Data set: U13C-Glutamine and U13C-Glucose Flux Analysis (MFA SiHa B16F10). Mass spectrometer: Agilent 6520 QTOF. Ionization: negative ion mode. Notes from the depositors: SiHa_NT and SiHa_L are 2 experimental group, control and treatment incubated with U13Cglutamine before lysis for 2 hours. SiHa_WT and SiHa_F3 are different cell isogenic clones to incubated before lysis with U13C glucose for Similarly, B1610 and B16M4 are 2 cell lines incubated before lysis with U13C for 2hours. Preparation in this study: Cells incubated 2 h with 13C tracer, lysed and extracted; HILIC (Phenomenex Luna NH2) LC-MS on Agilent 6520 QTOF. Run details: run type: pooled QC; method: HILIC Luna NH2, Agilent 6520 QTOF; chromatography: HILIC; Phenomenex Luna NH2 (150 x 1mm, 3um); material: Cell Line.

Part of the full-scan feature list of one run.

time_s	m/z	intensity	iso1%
953	461.285	1.1e3	-
953	298.174	1.1e3	-
954	253.077	2.8e3	-
954	271.101	2.6e3	-
954	285.103	2.2e3	-
955	195.036	2.1e3	-
955	508.057	2.1e3	-
955	662.146	1.5e3	-
956	273.121	3.0e3	-
956	604.996	2.0e3	-
956	265.078	1.5e3	-
956	282.096	1.4e3	-
956	529.044	1.3e3	-
956	605.996	1.3e3	53
956	255.022	1.2e3	-
956	585.039	1.2e3	-
957	239.062	3.5e3	-
957	405.163	1.6e3	-
957	603.047	1.6e3	35
957	455.117	1.2e3	-
958	203.071	3.4e3	-
958	254.908	2.3e3	-
958	115.078	2.3e3	-
958	208.073	1.9e3	-
958	217.097	1.2e3	-
959	263.082	1.8e3	-
959	432.260	1.4e3	-
959	210.918	1.4e3	-
959	283.268	1.4e3	-
960	230.138	2.2e3	-
960	202.072	2.1e3	-
960	416.272	1.5e3	-
960	173.110	1.2e3	-
962	180.063	2.4e3	22
962	190.061	1.8e3	-
962	561.077	1.8e3	-
962	211.083	1.6e3	-
963	261.076	3.4e3	-
963	285.102	2.5e3	-
963	187.099	2.4e3	-
963	131.054	2.3e3	-
963	150.937	1.2e3	-
964	132.059	3.4e3	-
964	192.069	2.5e3	-
964	133.061	2.1e3	-
964	357.097	1.6e3	-
964	566.108	1.5e3	-
964	188.943	1.5e3	-
964	334.098	1.4e3	-
965	114.023	2.8e3	-
965	218.070	2.0e3	-
965	564.086	1.9e3	34
965	156.032	1.7e3	-
965	163.054	1.5e3	-
965	159.069	1.4e3	-
965	253.077	1.4e3	-
965	255.088	1.3e3	-
965	157.124	1.3e3	-
965	282.089	1.2e3	-
966	120.983	3.7e3	-
966	539.095	2.2e3	-
966	157.080	1.5e3	-
966	586.067	1.4e3	47
967	88.043	2.4e3	-
967	211.033	2.2e3	-
967	272.005	1.7e3	-
967	144.069	1.5e3	-
967	309.992	1.4e3	-
967	261.125	1.3e3	-
968	517.115	3.7e3	-
968	405.978	3.2e3	-
968	349.983	2.8e3	-
968	544.127	1.5e3	-
968	309.988	1.5e3	-
969	311.980	2.9e3	-
969	444.079	2.7e3	-
969	289.999	2.4e3	-
969	465.032	2.3e3	-
969	211.080	1.9e3	-
969	539.099	1.8e3	-
969	409.951	1.7e3	-
969	676.065	1.4e3	-
969	234.929	1.4e3	-
969	481.013	1.2e3	-
970	258.926	3.4e3	-
970	141.022	3.2e3	-
970	115.051	3.0e3	-
970	351.975	2.8e3	-
970	487.014	2.1e3	-
970	254.911	1.5e3	-
971	120.987	4.1e3	-
971	288.012	3.4e3	-
971	272.009	2.0e3	-
971	387.969	1.8e3	-
971	168.986	1.7e3	-
971	654.083	1.5e3	-
971	198.919	1.5e3	-
971	632.099	1.3e3	-
972	176.936	2.1e3	-
972	138.947	1.7e3	-
